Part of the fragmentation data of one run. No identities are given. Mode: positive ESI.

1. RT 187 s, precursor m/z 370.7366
# Peak m/z  RelativeIntensity
89.0598  100
133.0858  81
177.1114  56
369.1824  26
221.1386  22
199.1254  17
155.0982  17
362.2232  15
124.0808  12
144.0768  11
102.0674  9
166.0914  8
146.0929  8
178.1145  8
80.0542  6
111.0736  5
265.1630  5
87.0433  5
134.0889  4
164.1052  4
90.0588  4
243.1514  4

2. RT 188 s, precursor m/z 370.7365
# Peak m/z  RelativeIntensity
89.0598  100
133.0857  77
177.1117  54
221.1381  29
155.0992  25
199.1256  19
166.0915  13
362.2219  12
369.1805  11
124.0813  11
102.0675  9
144.0765  8
87.0451  7
265.1658  7
80.0564  6
90.0624  5
243.1534  5
210.1146  4
146.0943  4
188.1043  4
134.0873  3
309.1885  3

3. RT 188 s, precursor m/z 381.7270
# Peak m/z  RelativeIntensity
89.0596  100
133.0850  74
373.2167  61
188.1025  44
166.0889  38
144.0770  34
177.1132  28
210.1156  28
232.1290  19
359.1810  14
221.1397  10
362.7275  9
254.1418  8
373.7173  8
251.0776  8
362.2194  7
233.0671  7
175.0952  6
207.0542  6
371.2420  6
351.1978  6
359.6860  6

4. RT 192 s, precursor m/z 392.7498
# Peak m/z  RelativeIntensity
89.0595  100
133.0858  69
177.1120  45
221.1385  22
155.0986  21
199.1259  16
124.0802  12
243.1525  12
166.0905  10
384.2363  10
144.0753  9
188.1035  9
102.0662  8
391.1918  7
210.1180  7
80.0542  6
384.7411  6
265.1627  4
87.0412  4
146.0921  4
327.2005  3
362.2226  3

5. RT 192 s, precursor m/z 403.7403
# Peak m/z  RelativeIntensity
89.0596  100
133.0857  94
395.2286  62
177.1120  48
188.1027  36
166.0911  35
210.1154  33
144.0775  29
232.1287  20
221.1396  17
254.1435  15
265.1620  14
384.7417  13
207.0554  12
384.2349  12
155.1013  11
251.0808  10
218.0989  10
395.7317  9
276.1569  9
233.0677  9
90.0630  8

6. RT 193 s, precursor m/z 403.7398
# Peak m/z  RelativeIntensity
89.0597  100
133.0854  80
166.0891  50
395.2281  46
177.1118  41
144.0790  30
210.1162  26
232.1315  26
188.1020  21
395.7289  19
384.2393  15
221.1371  15
254.1415  15
103.0377  12
384.7399  10
124.0740  9
265.1642  9
218.0985  9
155.0977  8
395.1796  8
393.2356  8
145.0167  7

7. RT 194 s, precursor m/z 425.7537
# Peak m/z  RelativeIntensity
133.0855  100
89.0590  77
417.2409  51
188.1031  36
166.0907  32
177.1116  31
210.1161  27
144.0764  22
221.1391  21
406.2512  20
417.7393  16
232.1319  13
254.1446  12
406.7507  11
276.1577  10
395.2247  9
403.2074  9
265.1619  8
415.2653  7
414.7670  7
199.1286  7
124.0813  7

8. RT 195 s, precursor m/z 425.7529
# Peak m/z  RelativeIntensity
133.0858  100
89.0597  88
417.2402  68
177.1119  53
166.0906  43
232.1280  39
210.1161  39
188.1019  26
417.7430  24
144.0777  23
406.2521  22
221.1390  21
254.1423  17
276.1555  11
134.0892  11
406.7535  9
199.1253  9
415.2614  6
233.0668  6
251.0797  6
414.7595  6
243.1524  5

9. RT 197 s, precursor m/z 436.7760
# Peak m/z  RelativeIntensity
133.0858  100
89.0594  88
177.1120  60
221.1371  32
199.1241  28
166.0903  22
188.1034  17
435.2220  17
155.0984  17
144.0776  17
243.1519  15
428.2615  10
232.1284  9
265.1635  8
134.0898  8
102.0690  7
146.0930  7
210.1175  7
283.1765  7
428.7602  7
353.2210  6
436.7745  6

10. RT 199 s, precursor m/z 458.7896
# Peak m/z  RelativeIntensity
133.0857  100
89.0597  95
177.1106  72
457.2321  57
221.1397  27
199.1250  27
166.0918  24
188.1039  23
243.1519  19
144.0772  15
265.1609  12
450.2758  12
102.0689  11
254.1460  10
155.0983  10
210.1192  8
124.0815  8
134.0874  8
87.0450  7
309.1930  6
107.0676  6
175.0959  5

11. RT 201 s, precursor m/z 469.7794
# Peak m/z  RelativeIntensity
89.0601  100
133.0852  90
461.2676  86
177.1124  50
188.1023  40
166.0899  37
254.1424  32
221.1364  31
458.7882  31
461.7725  30
232.1274  29
144.0772  28
210.1170  27
450.2728  24
276.1562  24
265.1636  13
199.1241  12
155.1018  11
462.2801  10
459.2885  9
451.2776  9
135.0937  9

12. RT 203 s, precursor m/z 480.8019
# Peak m/z  RelativeIntensity
89.0598  100
133.0856  80
177.1122  58
221.1385  37
479.2487  26
188.1029  19
144.0769  18
243.1524  16
265.1647  16
199.1247  14
166.0907  13
155.0993  12
210.1181  11
232.1309  10
472.2908  9
180.1028  8
90.0627  8
134.0872  8
472.7950  7
131.0695  7
87.0415  7
254.1416  7

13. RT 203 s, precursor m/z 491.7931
# Peak m/z  RelativeIntensity
89.0600  100
133.0846  79
177.1126  57
483.2812  46
188.1009  41
483.7805  39
232.1272  31
144.0768  27
254.1442  27
480.7999  25
472.2884  20
210.1125  17
221.1378  14
484.2871  14
298.1740  13
134.0883  12
489.3179  12
166.0906  12
481.3096  11
102.0681  8
243.1484  7
481.8088  7

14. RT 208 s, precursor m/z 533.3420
# Peak m/z  RelativeIntensity
89.0596  100
133.0852  80
527.3080  51
524.8286  45
177.1120  41
188.1037  30
516.3197  24
525.3317  22
531.2876  20
254.1442  19
527.8038  19
232.1268  18
166.0904  17
221.1403  16
533.3422  15
144.0753  15
276.1569  14
131.0682  13
199.1257  10
516.8253  10
505.2860  8
525.8262  8

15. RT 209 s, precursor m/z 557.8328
# Peak m/z  RelativeIntensity
133.0858  100
89.0592  64
557.8322  56
549.3189  55
546.8412  39
177.1106  32
549.8233  29
232.1304  29
547.3450  21
210.1185  19
166.0902  14
188.1028  14
254.1448  13
265.1649  12
555.3657  12
144.0775  11
243.1521  11
298.1682  11
221.1373  11
550.3174  9
124.0807  9
117.0919  8

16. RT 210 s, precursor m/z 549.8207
# Peak m/z  RelativeIntensity
133.0849  100
89.0595  98
177.1116  71
144.0769  28
166.0887  28
188.1032  25
232.1293  23
210.1168  21
131.0701  16
221.1366  14
243.1526  14
87.0466  12
155.0990  12
276.1538  11
199.1248  10
254.1431  9
538.3269  7
178.1144  6
547.3381  6
265.1659  6
309.1924  6
90.0632  5

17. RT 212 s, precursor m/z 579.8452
# Peak m/z  RelativeIntensity
579.8407  100
89.0596  81
133.0851  74
177.1115  54
571.3331  49
568.8583  45
571.8353  30
569.3567  25
577.3686  24
577.8669  21
221.1366  20
188.1047  17
166.0908  16
276.1578  16
124.0817  14
144.0775  14
569.8660  14
254.1430  14
237.0760  11
193.0505  11
298.1696  11
232.1287  11

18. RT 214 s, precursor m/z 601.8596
# Peak m/z  RelativeIntensity
601.8574  100
133.0847  78
89.0600  64
593.3442  40
177.1127  33
590.8732  29
599.3777  25
599.8864  24
221.1384  22
593.8501  21
591.3672  20
144.0775  17
166.0892  13
210.1153  13
591.8722  12
582.3513  12
188.1035  11
232.1292  10
594.3459  10
134.0852  10
87.0423  9
131.0712  9

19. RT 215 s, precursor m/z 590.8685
# Peak m/z  RelativeIntensity
133.0847  100
89.0597  91
177.1113  30
221.1364  21
589.3132  21
144.0784  13
243.1462  13
199.1284  13
265.1661  12
124.0811  11
166.0898  9
317.7030  9
353.2176  9
590.8658  8
210.1162  8
87.0450  8
155.0966  8
232.1268  7
397.2352  7
295.6851  6
582.3596  6
583.3578  6

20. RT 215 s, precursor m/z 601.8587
# Peak m/z  RelativeIntensity
133.0858  100
89.0597  63
177.1128  54
601.8572  47
593.3490  33
221.1383  33
591.3651  20
199.1258  16
243.1524  15
590.8655  15
87.0450  12
124.0800  12
155.0984  12
134.0894  12
599.8848  11
599.3742  10
254.1419  10
188.1045  9
102.0685  9
144.0789  9
593.8420  8
287.1738  7

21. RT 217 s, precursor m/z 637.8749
# Peak m/z  RelativeIntensity
133.0857  100
89.0595  95
177.1120  39
221.1380  18
243.1514  15
254.1445  13
87.0452  12
199.1258  12
188.0991  12
144.0764  11
134.0887  11
634.8965  10
276.1583  9
175.0944  9
296.1935  9
166.0893  8
283.1794  8
232.1308  7
634.8451  7
117.0908  6
626.3715  6
635.3939  6

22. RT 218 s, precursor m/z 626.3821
# Peak m/z  RelativeIntensity
623.0327  100
133.0850  36
624.0322  24
221.1384  20
177.1112  18
89.0585  16
541.0057  13
265.1622  6
269.9330  6
102.0668  5
199.1256  5
559.0218  5
243.1513  5
80.0547  5
623.8707  5
245.9334  5
246.9193  4
373.9677  4
227.9290  4
624.3745  4
477.9849  4
291.9379  4

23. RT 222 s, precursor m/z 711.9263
# Peak m/z  RelativeIntensity
711.9252  100
89.0591  62
133.0852  56
709.4493  52
709.9555  37
177.1117  16
703.4161  15
701.4271  14
703.9096  14
700.9312  12
704.4087  8
90.0651  8
155.0996  8
221.1378  8
193.0497  7
144.0779  7
283.1811  7
87.0413  6
309.1920  6
317.7047  6
386.2112  5
710.3749  5

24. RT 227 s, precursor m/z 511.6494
# Peak m/z  RelativeIntensity
215.1273  100
89.0595  58
133.0851  52
177.1135  32
221.1402  22
497.2952  22
259.1568  19
124.0806  15
479.2877  13
144.0765  11
216.1300  11
210.1159  11
303.1770  10
243.1524  10
102.0670  10
188.1020  9
80.0556  8
166.0893  8
146.0923  8
199.1200  6
155.0981  6
254.1422  6

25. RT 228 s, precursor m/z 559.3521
# Peak m/z  RelativeIntensity
215.1278  100
541.3234  23
523.3107  16
259.1546  12
216.1321  12
559.3528  11
303.1792  10
133.0858  8
89.0598  8
542.3281  7
197.1170  6
347.2042  5
177.1104  5
241.1415  4
524.3099  3
557.6452  3
557.3064  3
391.2318  3
304.1790  2

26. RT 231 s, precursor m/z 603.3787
# Peak m/z  RelativeIntensity
215.1279  100
603.3787  20
303.1809  17
259.1534  16
585.3475  14
216.1303  13
567.3372  12
89.0588  7
347.2053  6
177.1134  6
197.1167  5
133.0853  5
586.3545  3
125.0965  3
568.3386  3
260.1569  3
569.3443  2
435.2622  2
391.2322  2

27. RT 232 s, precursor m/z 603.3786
# Peak m/z  RelativeIntensity
215.1282  100
603.3767  19
585.3501  18
567.3331  15
259.1545  14
216.1309  14
303.1803  8
133.0851  8
89.0596  7
347.2054  6
197.1152  5
568.3406  5
177.1125  4
125.0957  3
586.3459  3
391.2351  3
217.1334  3
241.1457  2
348.2102  2

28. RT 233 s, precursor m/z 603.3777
# Peak m/z  RelativeIntensity
215.1279  100
259.1527  24
603.3781  24
585.3465  18
303.1805  18
216.1297  16
89.0593  15
133.0869  13
601.3358  10
567.3359  10
601.6727  9
586.3499  7
177.1130  6
197.1176  6
347.2089  4
188.1000  4
568.3386  4
175.0983  3
260.1508  3
221.1383  3
87.0427  3
265.1550  3

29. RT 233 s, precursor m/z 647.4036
# Peak m/z  RelativeIntensity
215.1278  100
647.4035  27
303.1784  15
259.1543  12
629.3751  12
216.1291  12
89.0600  10
133.0869  9
611.3660  8
347.2063  7
630.3759  4
241.1457  4
197.1162  4
189.1123  3
260.1573  3
612.3625  3
304.1860  3
125.0963  2
391.2314  2

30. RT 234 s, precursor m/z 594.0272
# Peak m/z  RelativeIntensity
133.0875  100
89.0607  86
177.1135  62
221.1367  55
155.0991  50
199.1264  41
299.1740  31
146.0927  30
124.0802  25
131.0717  25
592.3246  24
102.0677  23
168.1070  22
591.3261  21
103.0409  18
243.1542  16
80.0562  16
299.1398  15
134.0881  14
353.2117  14
125.0847  13
239.1453  13

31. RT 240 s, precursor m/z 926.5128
# Peak m/z  RelativeIntensity
926.5176  100
922.0183  67
155.0711  36
297.1320  34
923.0273  25
728.4011  22
261.1162  21
249.1309  17
137.0605  17
643.3447  17
173.0979  16
183.1127  15
279.1202  15
367.1368  15
506.0980  15
151.0383  15
117.0743  13
608.3490  13
667.2545  13
135.1212  13
151.0785  13
292.1512  13

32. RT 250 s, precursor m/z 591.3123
# Peak m/z  RelativeIntensity
466.2317  100
299.1371  36
589.2986  32
467.2344  22
199.1356  18
464.2200  18
465.2304  15
333.1799  13
346.1888  13
407.2149  8
300.1434  7
177.1113  6
318.1682  6
348.2036  6
406.1964  6
133.0841  5
164.0973  5
392.2055  5
334.1894  5
211.1214  5
420.2298  5
421.2445  4

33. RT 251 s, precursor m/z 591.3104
# Peak m/z  RelativeIntensity
466.2343  100
591.3128  66
299.1393  39
589.3022  33
464.2152  25
467.2378  18
346.1889  9
421.2402  9
300.1438  8
465.2305  8
199.1376  7
256.1156  6
89.0589  5
450.2078  5
197.1086  5
177.1100  5
333.1833  5
133.0855  5
407.2083  5
309.1930  4
405.2095  4
542.4065  4

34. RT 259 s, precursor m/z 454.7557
# Peak m/z  RelativeIntensity
119.0886  100
84.0449  99
146.0802  88
173.0954  81
298.1759  64
105.0707  61
303.1208  54
145.0988  53
93.0697  52
109.1044  48
297.1339  48
269.1197  47
195.1102  46
247.1071  46
286.1768  44
117.0666  44
284.1677  42
353.2444  42
339.1415  41
261.1031  40
155.0837  39
164.0906  39

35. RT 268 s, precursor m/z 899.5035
# Peak m/z  RelativeIntensity
473.3651  100
474.3674  28
455.3457  16
187.1491  13
247.0835  11
189.1627  11
97.0281  11
265.1697  11
456.3488  10
419.2489  9
475.3636  9
486.5549  9
159.0714  9
803.5344  9
417.3013  7
195.1715  7
328.1933  7
494.7348  7
516.2413  7
590.3568  7
816.8304  7
165.0815  7

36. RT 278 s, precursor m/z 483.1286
# Peak m/z  RelativeIntensity
483.1269  100
481.2075  35
225.1847  13
271.2114  12
212.1391  11
137.0908  11
135.1127  11
480.3425  11
215.0759  10
215.1628  10
381.2814  10
243.1895  10
124.0822  9
423.2285  9
327.0439  9
108.0906  9
467.3214  9
295.2356  9
430.1228  9
148.0571  8
155.0972  8
201.1298  8

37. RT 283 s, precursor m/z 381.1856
# Peak m/z  RelativeIntensity
381.1913  100
323.1855  20
321.1657  19
261.1489  17
121.1012  13
161.1299  11
171.0139  10
359.1117  10
128.9652  9
83.0082  8
94.0737  8
192.1700  8
363.3247  8
261.2014  8
298.1409  8
264.1617  8
366.9993  8
208.1243  7
211.0626  7
279.1164  7
161.0962  7
164.1591  7

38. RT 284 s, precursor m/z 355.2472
# Peak m/z  RelativeIntensity
355.2458  100
353.1684  9
171.1378  6
337.1855  5
229.1169  4
205.0421  4
157.0874  4
235.1796  3
116.9967  3
295.1662  3
353.0536  3
353.2565  3
83.0850  3
337.0731  3
353.1316  3
117.0882  3
220.1265  3
350.2531  3
330.9286  3
224.0656  3
270.1008  3
283.1289  3

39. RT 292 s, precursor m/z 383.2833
# Peak m/z  RelativeIntensity
171.1376  100
365.2532  13
172.1414  12

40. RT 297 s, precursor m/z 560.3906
# Peak m/z  RelativeIntensity
171.1378  100
558.3846  53
541.3574  24
172.1415  11
542.3602  7
133.0858  5
89.0595  4
560.3918  4
177.1116  3

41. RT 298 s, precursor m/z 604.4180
# Peak m/z  RelativeIntensity
171.1378  100
602.4113  48
585.3844  15
172.1412  12
133.0857  6
89.0596  6
586.3902  4
604.4168  3
177.1125  2

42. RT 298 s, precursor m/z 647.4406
# Peak m/z  RelativeIntensity
171.1378  100
647.4412  30
629.4120  17
172.1408  11
133.0855  7
630.4139  5
89.0596  5
177.1131  3

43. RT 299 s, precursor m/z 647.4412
# Peak m/z  RelativeIntensity
171.1376  100
647.4398  17
172.1414  12
629.4105  11
133.0856  7
89.0597  6
630.4177  4
177.1123  3

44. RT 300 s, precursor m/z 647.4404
# Peak m/z  RelativeIntensity
171.1379  100
647.4414  15
172.1420  11
629.4108  9
133.0857  8
89.0596  6
177.1117  3
630.4166  3

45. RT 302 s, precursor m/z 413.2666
# Peak m/z  RelativeIntensity
413.2664  100
171.1375  44
172.1401  7
127.1126  5
411.1992  4
389.2003  3
89.0608  3
391.1408  2
367.1519  2
243.1324  2
186.0988  2
173.1427  2
137.1338  2
226.0943  2
222.9755  2
229.1440  2
403.2036  2
410.9072  2
247.1628  2
117.0578  2
144.0747  2
207.1291  2

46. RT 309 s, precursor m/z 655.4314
# Peak m/z  RelativeIntensity
371.2586  100
325.2534  61
389.2655  58
390.2744  24
353.2448  24
655.4344  19
372.2608  18
326.2512  17
307.2399  13
98.9845  13
335.2372  11
653.2816  11
133.0869  10
411.2508  8
199.1474  8
213.1632  7
166.0886  7
652.4009  6
187.1487  6
148.1165  6
243.1378  5
147.1157  5

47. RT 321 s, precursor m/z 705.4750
# Peak m/z  RelativeIntensity
357.2788  100
358.2823  32
355.2636  11
373.2719  10
339.2706  7
375.2891  5
356.2651  5
243.2122  4
247.1682  4
261.1818  4
195.1402  3
337.2400  3
229.1958  3
163.1496  3
149.1310  3
147.1179  3
376.2953  3
215.1809  3
275.1975  3
321.2585  3
415.2891  3
135.1151  3

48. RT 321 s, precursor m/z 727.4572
# Peak m/z  RelativeIntensity
415.2819  100
413.2674  47
416.2828  27
433.2961  17
414.2719  16
724.3226  11
358.2784  10
725.3544  8
323.2622  7
357.2813  6
434.2906  6
725.3185  6
335.2146  3
200.9625  3
89.0617  3
395.2499  3
412.3337  3
225.1624  3
305.2519  3
135.1057  3
335.1527  3
721.3021  3

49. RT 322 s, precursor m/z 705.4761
# Peak m/z  RelativeIntensity
357.2778  100
355.2622  70
373.2729  55
337.2524  27
358.2821  22
356.2671  16
374.2780  11
339.2670  9
338.2503  7
135.1162  7
375.2918  7
215.1801  7
213.1640  6
319.2399  5
175.1493  5
285.2199  5
221.1540  5
159.1163  5
247.1675  4
261.1843  4
359.2886  4
229.1959  4

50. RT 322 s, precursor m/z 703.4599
# Peak m/z  RelativeIntensity
355.2626  100
357.2784  84
373.2744  82
337.2526  48
356.2670  21
374.2770  16
358.2822  16
338.2578  11
375.2882  7
221.1538  7
213.1649  6
135.1186  6
339.2667  6
285.2195  6
147.1199  5
201.1628  5
247.1685  5
241.1619  5
319.2390  5
161.1301  5
195.1362  5
199.1509  4

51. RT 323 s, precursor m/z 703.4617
# Peak m/z  RelativeIntensity
355.2617  100
373.2733  98
357.2783  54
356.2677  33
337.2531  27
374.2769  20
338.2544  11
358.2812  10
261.1859  8
195.1351  8
247.1688  7
147.1166  7
175.1477  6
213.1624  6
133.1021  6
227.1772  4
161.1319  4
225.1629  4
235.1689  4
641.3113  4
187.1493  3
121.1014  3

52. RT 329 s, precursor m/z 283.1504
# Peak m/z  RelativeIntensity
283.1526  100
205.1612  13
91.0561  10
167.1057  8
89.0603  8
147.1189  7
265.2403  7
256.9946  7
242.2885  6
279.0147  5

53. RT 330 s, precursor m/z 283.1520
# Peak m/z  RelativeIntensity
283.1530  100
247.0231  11
204.1839  11
235.1177  11
164.1169  10
183.1225  9
135.1171  8
270.9153  8
99.0809  7
121.0974  7
205.1038  7
190.1351  7
85.1014  6
113.0960  6
228.9779  6
198.1452  6
263.2373  6

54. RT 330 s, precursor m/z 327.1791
# Peak m/z  RelativeIntensity
327.1819  100
185.0298  15
149.1301  12
213.0524  11
123.1161  10
315.1297  10
89.0603  9
305.0310  8
85.1023  8
106.0704  8
150.1346  8
218.0723  8
171.0944  8
290.2526  8
264.1309  7
199.0434  7
137.0935  7
263.2476  7
289.1460  7
91.0545  6
115.0519  6
189.1638  6

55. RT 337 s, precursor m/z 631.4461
# Peak m/z  RelativeIntensity
199.1692  100
631.4484  16
200.1728  13
613.4169  11
133.0858  5
89.0598  5
614.4211  4

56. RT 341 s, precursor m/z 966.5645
# Peak m/z  RelativeIntensity
869.5808  100
870.5861  46
155.0711  21
133.0868  14
871.5836  11
891.6323  9
869.3927  9
865.6145  9
191.0957  8
866.6224  7
173.0842  7
885.5342  7
867.2122  7
159.0672  6
124.0461  6
395.1924  6
581.2877  6
909.4377  6
868.8597  6
964.6390  6
872.6004  6
904.3754  5

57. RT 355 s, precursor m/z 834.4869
# Peak m/z  RelativeIntensity
737.5032  100
738.5082  39
739.5111  9
733.5438  4
89.0572  3
177.1102  3
133.0904  3
738.4404  2

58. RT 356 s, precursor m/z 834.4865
# Peak m/z  RelativeIntensity
737.5018  100
738.5079  41
739.5091  8
759.5457  3
733.5460  3
719.4916  3
155.0729  2
181.1039  2

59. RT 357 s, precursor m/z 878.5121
# Peak m/z  RelativeIntensity
781.5281  100
782.5322  42
783.5359  12
777.5777  4
133.0863  4
778.5863  3
763.5203  2
803.5583  2
177.1147  2
784.5334  2

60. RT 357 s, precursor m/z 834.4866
# Peak m/z  RelativeIntensity
737.5027  100
738.5082  32
739.5000  8
89.0603  3
177.1122  3
133.0854  3
733.5497  3
155.0690  3
759.3770  2

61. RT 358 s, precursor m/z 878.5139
# Peak m/z  RelativeIntensity
781.5290  100
782.5316  47
783.5358  11
777.5754  5
803.5798  4
133.0845  3
784.5419  3
781.3922  3
778.5888  2
763.5131  2
861.4714  2
89.0579  2
876.5941  2

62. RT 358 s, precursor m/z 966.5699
# Peak m/z  RelativeIntensity
869.5834  100
870.5834  38
871.5899  12
865.6270  6
155.0708  5
89.0579  5
133.0867  3
866.6353  3
891.6367  3
872.6081  3
864.6157  3
205.1055  2
191.0883  2
949.5471  2

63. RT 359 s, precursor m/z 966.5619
# Peak m/z  RelativeIntensity
869.5815  100
870.5872  41
871.5942  12
865.6263  6
155.0697  6
89.0595  4
851.5665  3
891.6221  3
864.6165  3
949.5329  3
872.5786  3
133.0846  3
870.4953  3
866.6266  2
885.5497  2
386.1933  2
963.6441  2

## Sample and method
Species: Homo sapiens
Acquired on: maXis impact HD
Study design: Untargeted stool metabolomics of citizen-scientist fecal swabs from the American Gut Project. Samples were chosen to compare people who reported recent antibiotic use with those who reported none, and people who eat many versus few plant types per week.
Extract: 90% ethanol-water
Method: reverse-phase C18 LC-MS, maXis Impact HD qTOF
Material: stool (fecal swab)
Title: American Gut Phase 1 - Metabolomics
Repository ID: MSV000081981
